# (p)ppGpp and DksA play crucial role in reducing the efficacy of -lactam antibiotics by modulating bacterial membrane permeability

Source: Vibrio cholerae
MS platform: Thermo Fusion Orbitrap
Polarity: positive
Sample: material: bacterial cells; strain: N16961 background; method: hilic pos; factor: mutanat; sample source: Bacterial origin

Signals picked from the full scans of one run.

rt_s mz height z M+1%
1058 163.0390 4.9e3 - -
1058 116.9860 4.9e3 - -
1060 376.9288 6.2e3 - -
1060 448.1168 6.0e3 - -
1062 195.1227 9.1e3 - -
1062 283.2632 5.4e3 - -
1062 172.8514 4.7e3 - -
1063 122.0813 6.0e4 - -
1063 467.1405 4.9e3 - -
1065 209.1536 5.1e3 - -
1065 332.8110 4.7e3 - -
1067 207.1744 7.2e3 - -
1067 469.2772 6.4e3 - -
1067 112.0758 6.3e3 - -
1067 188.1281 4.6e3 - -
1069 263.2493 8.6e3 - -
1070 199.1693 4.8e4 - -
1070 123.0918 6.2e3 - -
1070 256.1908 5.3e3 - -
1072 136.0216 2.2e4 - -
1072 146.0812 6.8e3 - -
1072 195.1226 6.1e3 - -
1072 276.2533 5.8e3 - -
1074 171.1380 1.2e4 - -
1074 140.1152 1.1e4 - -
1076 84.0445 5.1e3 - -
1076 292.7927 4.7e3 - -
1076 289.1412 4.6e3 - -
1077 114.0663 5.2e3 - -
1079 152.8883 4.6e3 - -
1081 277.2653 2.0e4 - -
1081 195.1226 8.1e3 - -
1081 421.3221 6.0e3 - -
1083 104.0707 9.2e3 - -
1083 172.1526 4.6e3 - -
1083 144.0656 4.6e3 - -
1083 304.7480 4.6e3 - -
1085 465.1424 5.4e4 - -
1085 228.2322 1.4e4 - -
1085 288.2250 1.2e4 - -
1085 83.0857 5.8e3 - -
1085 272.2585 5.2e3 - -
1086 304.2483 7.3e4 - -
1086 75.0554 5.5e3 - -
1086 143.0816 4.6e3 - -
1088 184.0455 2.4e4 - -
1088 139.0754 8.9e3 - -
1088 172.8514 5.7e3 - -
1090 124.0394 3.3e4 - -
1092 133.0860 8.4e3 - -
1095 213.1849 7.0e3 - -
1095 485.0734 5.7e3 - -
1095 102.0551 4.9e3 - -
1097 287.2217 5.4e4 - -
1097 280.9497 5.2e3 - -
1099 138.9195 6.2e3 - -
1099 127.1118 5.5e3 - -
1101 137.1326 2.2e4 1 12
1101 153.1274 1.4e4 - -
1101 167.1067 6.0e3 - -
1102 424.6968 5.4e3 - -
1102 114.0663 4.6e3 - -
1104 271.2268 1.1e4 - -
1104 263.2493 1.0e4 - -
1104 257.2476 7.6e3 - -
1104 376.9287 5.1e3 - -
1106 484.0761 5.6e3 - -
1106 173.1173 5.3e3 - -
1106 87.0442 4.7e3 - -
1108 447.1166 2.1e4 - -
1108 195.1225 7.0e3 - -
1108 86.0602 5.8e3 - -
1108 570.6798 5.5e3 - -
1109 466.1398 2.1e4 - -
1109 75.0918 1.1e4 - -
1109 183.1016 6.0e3 - -
1113 234.1337 7.3e3 - -
1113 125.0962 6.0e3 - -
1113 392.2877 5.3e3 - -
1113 306.2720 4.8e3 - -
1115 446.1196 2.9e4 - -
1116 94.9297 3.4e4 - -
1116 200.1726 8.2e3 - -
1118 197.1536 6.7e3 - -
1120 177.0071 1.4e4 - -
1120 217.2162 6.0e3 - -
1120 199.1329 4.7e3 - -
1122 195.1226 8.6e3 - -
1122 152.1282 8.4e3 - -
1124 143.1067 9.0e3 - -
1127 203.2230 2.0e4 - -
1127 215.1642 7.0e3 - -
1131 84.0445 5.1e3 - -
1131 345.0871 4.7e3 - -
1132 195.1227 1.0e4 - -
1132 200.1282 4.9e3 - -
1134 255.2319 1.1e4 - -
1134 151.1118 6.3e3 - -
1136 163.1329 5.9e4 - -
1136 124.0394 3.1e4 - -
1136 107.0704 1.7e4 - -
1136 305.2516 1.4e4 - -
1136 125.0710 5.9e3 - -
1138 151.0965 1.0e4 - -
1140 269.2112 7.5e3 - -
1140 466.1486 5.8e3 - -
1142 134.0812 5.8e3 - -
1142 186.0431 4.9e3 - -
1143 195.1227 8.8e3 - -
1143 111.0806 5.9e3 - -
1145 73.0649 6.7e3 - -
1145 274.2741 5.0e3 - -
1147 114.0663 5.3e3 - -
1147 227.1755 4.8e3 - -
1147 86.0966 4.6e3 - -
1149 297.2173 2.1e4 1 18
1149 118.0863 1.3e4 - -
1149 141.0659 4.8e3 - -
1154 123.0554 2.6e4 - -
1154 99.0806 7.4e3 - -
1154 221.1537 6.6e3 - -
1154 570.6794 5.6e3 - -
1154 388.7201 4.7e3 - -
1156 297.2401 6.6e3 - -
1156 138.9384 5.2e3 - -
1156 334.7903 4.7e3 - -
1157 131.0816 1.2e4 - -
1157 272.2221 7.7e3 - -
1157 284.2949 7.2e3 - -
1157 222.1125 6.5e3 - -
1159 364.7331 5.7e3 - -
1161 122.0813 6.3e4 - -
1161 194.1176 3.2e4 - -
1161 166.0863 1.1e4 - -
1163 295.2269 6.2e3 - -
1163 372.7463 6.0e3 - -
1165 299.2581 1.2e4 - -
1165 375.0795 9.8e3 - -
1165 195.1227 9.5e3 - -
1165 460.2941 7.5e3 - -
1165 416.2680 7.2e3 - -
1165 440.2678 5.8e3 - -
1166 389.0951 3.1e4 - -
1166 118.0863 1.1e4 - -
1166 373.1211 1.0e4 - -
1166 463.0277 9.2e3 - -
1166 330.2098 6.2e3 - -
1168 403.1108 2.9e4 - -
1168 100.0758 1.1e4 - -
1168 387.1368 9.9e3 - -
1168 263.2493 8.0e3 - -
1168 344.2264 7.2e3 - -
1170 318.8427 6.1e3 - -
1172 564.3380 6.9e3 - -
1173 332.1623 3.0e4 - -
1173 674.5053 8.5e3 - -
1173 792.5684 7.7e3 - -
1175 600.4682 6.7e4 1 33
1175 484.2543 5.9e4 1 22
1175 702.5363 5.7e4 1 32
1175 644.4946 5.1e4 1 39
1175 746.5626 4.1e4 1 38
1175 688.5206 3.7e4 1 33
1175 732.5469 2.8e4 - -
1175 678.4787 2.7e4 - -
1175 528.4108 2.7e4 - -
1175 818.3592 2.5e4 - -
1175 616.4634 2.5e4 - -
1175 790.5889 2.3e4 1 47
1175 716.5521 2.1e4 - -
1175 572.4370 2.0e4 - -
1175 532.3845 2.0e4 - -
1175 660.4894 2.0e4 - -
1175 484.3846 1.9e4 - -
1175 704.5159 1.9e4 - -
1175 576.4109 1.9e4 - -
1175 327.0082 1.7e4 - -
1175 329.0053 1.7e4 - -
1175 440.3583 1.6e4 - -
1175 760.5779 1.6e4 - -
1175 635.4134 1.6e4 - -
1175 238.1802 1.5e4 - -
1175 228.1959 1.5e4 - -
1175 498.4002 1.4e4 - -
1175 330.2639 1.2e4 - -
1175 454.3741 1.1e4 - -
1175 403.2328 1.0e4 - -
1175 267.1720 1.0e4 - -
1175 226.1802 9.8e3 - -
1175 586.4528 9.8e3 - -
1175 505.1836 9.8e3 - -
1175 542.4262 9.8e3 - -
1175 203.0855 8.4e3 - -
1175 294.2065 8.0e3 - -
1175 314.2691 7.8e3 - -
1175 331.0023 7.4e3 - -
1175 310.2014 7.1e3 - -
1175 212.1645 6.4e3 - -
1175 176.0931 5.2e3 - -
1175 173.0822 5.1e3 - -
